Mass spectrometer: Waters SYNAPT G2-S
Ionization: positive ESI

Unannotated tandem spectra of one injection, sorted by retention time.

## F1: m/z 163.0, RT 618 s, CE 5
64.5:59 99.0:46 107.4:43 124.3:78 125.0:41 130.1:54 133.0:59 142.0:62 149.1:59 163.0:81 163.1:100

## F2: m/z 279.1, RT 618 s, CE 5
56.0:3 67.2:5 70.1:4 85.0:3 91.8:3 105.6:3 145.8:3 157.5:5 158.9:5 173.7:9 179.4:3 200.2:4 201.0:13 246.7:19 253.3:4 279.1:100 279.2:7 279.5:6

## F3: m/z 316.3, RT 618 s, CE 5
77.9:8 85.0:14 103.1:6 125.1:4 132.3:3 163.1:3 213.8:6 216.9:3 224.5:7 227.8:3 257.9:4 257.9:5 273.0:7 274.9:7 298.2:3 316.3:100

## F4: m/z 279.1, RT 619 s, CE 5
51.5:3 147.1:2 174.1:2 175.8:3 201.0:47 202.1:3 210.8:5 230.6:2 240.9:7 267.2:2 279.1:100 279.2:5 279.2:6

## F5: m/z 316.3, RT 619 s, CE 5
75.5:8 123.8:8 185.0:5 186.5:8 203.1:7 207.7:7 218.8:7 257.2:9 289.1:18 316.2:6 316.3:47 316.3:100

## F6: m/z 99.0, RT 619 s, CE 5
50.9:65 51.5:37 51.8:38 55.1:42 62.3:57 65.2:63 68.2:29 69.6:87 69.8:29 79.1:37 82.0:37 84.6:42 85.0:58 85.5:48 87.4:100 88.2:52 91.8:62 99.0:29

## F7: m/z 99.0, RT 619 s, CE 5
81.5:100

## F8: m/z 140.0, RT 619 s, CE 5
51.1:33 53.5:45 58.7:29 61.3:21 65.8:23 69.2:28 74.8:29 74.9:31 80.6:33 85.6:32 87.3:26 99.0:100 101.0:100 108.6:44 108.7:51 121.0:31 126.0:77 140.0:50

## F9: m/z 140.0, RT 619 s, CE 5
90.9:48 98.0:35 99.0:44 99.0:100 101.0:51 113.1:53 140.0:39 140.0:35

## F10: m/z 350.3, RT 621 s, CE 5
88.9:85 96.5:48 110.6:27 115.1:22 120.1:27 142.7:26 145.8:23 157.8:24 171.3:39 231.6:23 235.0:24 256.3:25 291.8:25 317.4:24 325.7:26 346.8:47 350.2:28 350.3:100

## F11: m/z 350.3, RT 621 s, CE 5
77.5:10 92.8:19 115.1:27 139.5:8 171.1:34 172.0:12 192.5:25 218.7:11 219.1:7 221.5:13 224.7:12 225.2:10 242.0:16 246.0:13 254.9:15 321.5:19 346.8:9 350.3:100

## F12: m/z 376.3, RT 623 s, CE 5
72.7:40 82.1:77 139.5:41 143.3:44 170.9:44 198.8:41 220.6:51 260.8:49 270.2:43 272.3:61 277.9:43 278.4:45 302.2:100 338.8:44 343.8:67 376.2:43 376.3:40 376.3:48

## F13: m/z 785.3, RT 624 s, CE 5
125.3:98 131.8:27 341.1:28 371.3:76 393.3:29 399.3:38 506.1:38 508.9:40 583.4:34 618.6:28 639.6:34 641.5:32 646.5:56 655.2:33 673.6:55 676.4:27 742.6:36 785.3:100

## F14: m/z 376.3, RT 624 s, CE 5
59.7:5 80.1:4 103.7:4 154.9:6 225.2:6 274.2:5 274.9:4 294.2:5 302.2:7 303.2:18 307.2:4 314.2:4 321.3:6 327.2:6 340.6:10 376.2:9 376.2:9 376.3:100

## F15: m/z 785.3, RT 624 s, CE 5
406.3:18 507.7:21 745.9:21 746.3:24 785.3:97 785.3:71 785.3:100

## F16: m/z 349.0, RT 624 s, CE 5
56.0:35 70.1:27 74.3:28 93.4:56 93.8:31 112.4:43 121.0:29 143.1:100 171.1:79 199.1:40 208.2:27 210.2:27 227.7:39 247.4:39 289.9:40 310.0:39 336.1:32 349.0:52

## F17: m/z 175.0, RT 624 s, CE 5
78.7:38 81.0:53 157.7:90 161.0:100 163.8:72 175.1:82 175.2:82

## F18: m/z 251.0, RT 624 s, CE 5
99.0:100 118.8:49 179.0:36 205.1:25 210.6:37 251.2:50

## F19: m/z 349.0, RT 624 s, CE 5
74.6:21 99.4:63 115.1:23 129.1:23 143.1:39 177.2:18 178.0:15 210.0:55 218.2:15 226.7:20 262.9:58 273.0:16 290.1:22 302.8:21 313.0:24 315.7:26 331.3:18 349.0:100

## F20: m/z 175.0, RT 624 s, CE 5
75.3:44 99.0:89 115.1:42 131.4:29 137.0:100 150.0:33 162.1:27

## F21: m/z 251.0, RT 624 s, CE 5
71.7:16 98.1:16 99.0:100 175.0:46 177.0:43 187.5:14 251.2:23 251.2:26

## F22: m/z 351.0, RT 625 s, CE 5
55.8:11 83.0:19 86.4:15 116.1:12 117.1:11 119.0:14 171.1:12 172.2:28 198.6:13 244.0:17 252.8:17 261.7:26 292.4:17 301.8:11 312.0:11 328.1:16 334.3:16 351.0:100

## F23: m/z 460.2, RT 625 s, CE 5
52.3:100 140.1:29 149.9:43 175.0:41 182.5:39 257.3:46 262.9:41 271.0:37 295.2:55 306.6:61 321.1:39 338.0:39 376.3:41 380.6:62 418.1:39 418.9:39 419.1:30 460.2:55

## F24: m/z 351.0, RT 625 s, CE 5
63.0:26 102.0:14 115.1:52 116.1:14 152.8:21 171.1:29 189.9:30 268.0:20 268.2:15 275.0:14 313.9:12 351.0:100 351.1:22

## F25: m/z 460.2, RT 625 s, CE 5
137.3:11 226.1:10 256.1:13 300.1:16 337.1:10 367.2:10 379.1:13 387.4:22 436.6:24 460.2:100 460.2:38 460.2:16

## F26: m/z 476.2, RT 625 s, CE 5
68.2:29 91.2:38 133.4:37 218.5:25 234.5:34 272.7:43 274.2:41 326.9:44 344.6:40 345.3:43 354.2:29 406.1:32 431.3:54 434.9:27 438.2:39 476.2:100 476.3:25 476.3:26

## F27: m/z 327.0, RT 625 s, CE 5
99.0:100 111.0:20 139.0:9 157.0:14 165.3:9 165.6:13 175.0:73 176.0:12 176.1:20 177.0:10 213.4:11 237.5:32 277.7:12 283.2:24 285.4:10 313.1:16 318.0:25 327.0:24

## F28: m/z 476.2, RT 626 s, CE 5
55.3:31 60.6:26 81.6:31 112.8:37 126.4:30 133.8:24 210.1:21 239.1:34 241.2:26 259.4:46 438.8:24 462.7:21 476.2:100 476.2:20

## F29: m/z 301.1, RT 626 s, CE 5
52.3:58 53.4:42 59.2:71 80.3:42 87.6:75 103.1:79 115.3:87 130.4:65 132.4:44 162.8:62 195.6:48 209.1:100 221.9:54 235.2:44 257.8:46 278.0:60 300.8:65 301.2:77

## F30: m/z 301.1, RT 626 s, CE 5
66.8:53 67.3:81 83.7:72 97.0:32 115.2:60 116.0:30 211.2:96 240.2:100 243.0:34 249.6:38 250.5:32 263.9:30 269.2:74 284.2:34 301.2:36

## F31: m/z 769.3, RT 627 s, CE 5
59.2:34 66.9:35 70.7:29 73.7:33 178.5:31 215.3:34 289.5:32 315.9:30 337.2:44 356.4:70 361.1:27 363.2:28 369.8:40 430.9:100 447.7:72 523.9:26 686.5:34 769.3:67

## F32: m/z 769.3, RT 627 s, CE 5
164.0:16 179.9:16 284.9:15 300.5:24 401.3:45 412.5:16 473.1:15 480.0:16 547.4:36 547.5:16 556.3:16 576.9:16 582.3:14 583.1:16 611.0:14 622.9:16 696.6:25 769.3:100

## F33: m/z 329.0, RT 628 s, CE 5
51.0:100 60.9:30 77.6:41 81.0:50 99.0:53 109.6:30 130.0:30 140.7:31 175.0:37 180.2:42 198.2:32 200.1:30 219.0:51 238.3:60 250.2:39 261.0:30 278.5:41 291.8:44

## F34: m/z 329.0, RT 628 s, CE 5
82.7:11 99.0:100 161.6:12 169.9:8 175.0:19 175.3:10 177.0:33 177.0:5 177.4:17 201.1:76 224.3:10 225.5:15 249.8:17 255.0:13 263.7:9 275.1:12 329.1:9 329.2:15

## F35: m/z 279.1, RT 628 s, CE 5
69.0:7 76.6:5 83.8:5 95.3:6 144.3:7 154.2:7 159.8:5 183.1:5 187.5:9 193.3:8 199.8:12 201.0:44 202.1:13 213.1:6 215.9:6 230.1:9 244.7:5 279.1:100

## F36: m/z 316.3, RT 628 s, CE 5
85.0:18 99.1:21 127.9:12 143.3:20 183.0:11 191.1:19 222.4:26 228.1:14 231.5:30 252.3:12 258.4:43 259.2:21 262.6:12 279.3:58 286.9:31 316.3:100 316.3:29

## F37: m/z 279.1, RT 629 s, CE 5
65.6:3 99.4:9 137.1:2 159.1:4 195.1:5 201.0:19 201.1:17 201.5:6 202.0:3 220.2:6 229.5:2 237.2:2 279.1:100

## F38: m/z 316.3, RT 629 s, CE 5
72.5:13 85.0:5 117.0:7 155.1:5 215.1:5 257.2:22 257.9:8 264.3:8 277.0:17 277.1:11 316.1:8 316.3:100

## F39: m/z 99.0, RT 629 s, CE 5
52.3:77 54.3:35 59.2:51 61.3:49 62.4:35 68.0:51 71.5:100 87.4:33 89.7:35

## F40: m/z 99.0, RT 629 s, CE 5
57.4:100

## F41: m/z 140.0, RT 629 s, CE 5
59.0:30 60.9:52 61.5:27 64.4:45 68.8:36 69.3:25 69.7:33 79.6:33 79.8:33 87.3:28 98.0:38 99.0:61 120.2:64 126.7:78 131.4:81 140.0:100

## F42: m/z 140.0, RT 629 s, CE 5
56.6:54 57.4:36 83.1:22 97.1:31 101.0:100 110.1:42 140.0:75

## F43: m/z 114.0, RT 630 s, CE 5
50.9:29 56.8:42 76.1:34 76.9:100 102.3:36 102.7:47 104.6:25

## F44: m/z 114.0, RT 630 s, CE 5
54.6:31 72.9:51 77.4:100

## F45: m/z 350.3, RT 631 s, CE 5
50.6:63 78.1:47 87.1:49 99.8:46 105.1:72 126.7:47 171.0:62 171.3:62 198.9:46 203.1:100 218.2:69 222.4:84 223.1:49 262.6:60 280.8:74 291.9:46 297.8:49 300.0:46

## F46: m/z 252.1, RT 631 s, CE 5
69.5:16 78.4:14 103.1:23 122.1:44 142.0:14 177.7:21 182.9:25 194.6:13 196.1:36 213.0:13 252.1:100

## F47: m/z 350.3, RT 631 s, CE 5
87.1:15 95.8:21 115.1:43 115.7:18 144.1:19 243.9:16 295.2:13 310.2:49 313.3:14 350.3:100 350.3:42

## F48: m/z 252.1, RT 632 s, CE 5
111.3:12 114.1:8 181.0:27 182.5:11 189.2:10 196.1:100 209.8:21 211.2:15 224.1:27 252.1:41 252.2:11

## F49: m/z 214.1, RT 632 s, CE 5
50.1:26 55.1:100 75.7:35 84.4:39 89.1:31 90.0:70 91.9:51 101.4:46 102.0:47 105.6:26 109.9:61 111.8:28 131.6:36 157.7:27 171.3:27 171.8:49 174.0:32 194.6:38

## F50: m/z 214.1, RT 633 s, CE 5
103.0:27 127.0:23 129.3:56 131.2:45 175.0:45 214.1:100 214.4:29

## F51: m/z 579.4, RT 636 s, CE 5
55.8:43 58.5:31 87.2:25 164.2:35 198.3:31 215.7:33 216.3:23 251.1:35 271.4:26 280.8:24 309.7:37 314.4:22 316.3:28 327.2:21 363.6:22 387.8:25 477.4:30 579.4:100

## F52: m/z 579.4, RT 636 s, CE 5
172.2:28 400.5:34 464.7:24 466.0:34 485.2:37 491.7:36 497.6:24 539.1:31 552.3:52 559.8:25 564.6:64 579.2:100

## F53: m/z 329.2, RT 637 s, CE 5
78.1:48 117.7:21 125.4:22 128.6:30 132.3:22 136.0:26 139.6:22 177.9:85 219.4:29 266.6:23 268.0:30 268.8:49 279.2:49 307.4:41 320.8:28 329.2:43 329.2:100 329.2:24

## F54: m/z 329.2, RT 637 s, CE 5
91.5:13 164.0:26 170.9:25 227.8:13 244.7:18 244.9:19 251.1:26 261.7:33 273.6:45 289.1:17 295.2:25 297.2:22 300.7:29 314.2:16 329.2:25 329.2:100 329.2:26

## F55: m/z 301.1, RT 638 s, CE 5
50.6:51 80.0:56 84.7:96 97.3:58 103.9:76 120.9:96 142.9:87 143.4:60 181.9:58 185.7:100 207.2:62 214.9:78 231.9:60 254.9:76 269.3:51 282.7:96 287.2:91 301.2:56

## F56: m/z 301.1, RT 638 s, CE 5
56.6:28 114.0:52 125.0:43 156.9:33 168.0:100 177.0:32 241.4:35 301.1:29 301.1:30

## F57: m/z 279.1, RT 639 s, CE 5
54.3:3 80.6:3 87.5:3 92.7:4 107.9:3 111.5:4 113.4:3 159.3:3 171.0:3 188.7:6 201.0:38 244.8:4 247.6:3 254.3:3 276.2:3 279.1:100 279.2:3 279.2:6

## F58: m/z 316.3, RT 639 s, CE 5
63.4:43 145.9:9 169.2:16 183.2:11 187.0:10 242.0:13 252.2:15 257.2:17 283.1:15 287.4:10 289.3:16 298.4:11 306.6:8 316.3:100 316.3:45 316.3:19 316.3:15

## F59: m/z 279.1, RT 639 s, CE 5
75.4:4 118.3:6 144.0:15 172.9:5 173.1:4 201.0:66 202.0:4 239.1:7 275.6:3 276.2:5 279.1:100 279.1:4

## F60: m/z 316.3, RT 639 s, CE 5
111.4:42 122.1:27 253.2:30 259.2:38 299.1:58 316.3:100 316.3:35

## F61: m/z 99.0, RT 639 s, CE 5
55.8:100 65.5:73 71.6:47 74.8:80 80.0:79 92.1:50 92.9:83

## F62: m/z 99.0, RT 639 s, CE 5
55.4:100

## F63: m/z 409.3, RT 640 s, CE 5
64.9:20 96.0:19 96.4:21 124.8:40 147.9:25 158.7:18 175.4:19 182.1:48 194.7:40 207.7:23 249.4:63 252.5:26 257.1:27 260.8:21 266.3:20 346.0:30 388.4:30 409.3:100

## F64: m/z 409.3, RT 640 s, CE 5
89.1:32 93.4:22 98.9:17 103.4:19 151.7:50 215.2:24 226.0:15 249.9:16 257.7:23 288.7:23 332.1:20 350.5:19 351.2:24 367.4:55 393.9:26 400.2:30 403.0:100 409.3:97

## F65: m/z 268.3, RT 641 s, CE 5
58.9:33 61.1:10 83.3:12 102.8:12 131.9:13 166.2:15 166.9:9 173.3:17 199.1:14 206.6:9 209.1:11 213.0:9 230.1:10 232.9:10 252.4:9 253.0:11 268.3:100 268.3:13

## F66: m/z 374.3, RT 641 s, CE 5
92.6:17 96.5:27 126.8:10 141.2:13 163.1:17 179.0:10 189.6:12 240.1:25 255.2:30 255.2:100 256.2:11 270.3:16 293.3:11 295.2:11 320.4:16 322.5:11 359.0:10 374.3:39

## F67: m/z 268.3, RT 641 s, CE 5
65.4:14 96.3:11 145.7:14 199.0:43 211.3:12 217.3:33 218.9:17 242.1:14 242.3:10 268.3:100

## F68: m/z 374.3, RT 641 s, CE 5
157.4:21 205.1:77 232.2:26 255.2:100 263.2:27 293.2:36 374.3:70 374.3:49

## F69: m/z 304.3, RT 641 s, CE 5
58.0:29 59.9:22 66.9:29 110.1:21 117.5:32 128.6:100 161.1:21 199.7:41 239.4:29 258.9:54 266.1:21 267.5:26 271.0:26 271.6:27 273.6:24 297.1:25 301.8:21 304.3:89

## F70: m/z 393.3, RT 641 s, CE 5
113.7:6 208.0:20 286.4:11 310.8:9 333.0:6 334.8:17 335.3:9 371.1:13 393.2:8 393.3:100 393.7:7

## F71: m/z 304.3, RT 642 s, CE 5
161.1:28 195.1:33 216.9:13 288.2:15 304.3:100 304.3:28

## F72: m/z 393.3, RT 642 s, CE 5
143.6:42 165.0:26 238.5:22 359.9:37 363.0:29 393.3:100 393.3:86

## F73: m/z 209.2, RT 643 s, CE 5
56.6:62 59.2:80 79.6:80 84.6:36 93.9:47 98.1:33 111.1:44 111.2:42 116.9:36 119.0:39 125.1:45 131.1:39 142.3:38 155.1:38 173.9:36 178.7:42 188.8:35 209.2:100

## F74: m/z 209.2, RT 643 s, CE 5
72.7:30 76.2:34 86.9:50 90.3:37 107.1:93 134.1:65 141.0:100 165.1:61 168.1:57 209.1:59 209.2:50 209.5:52
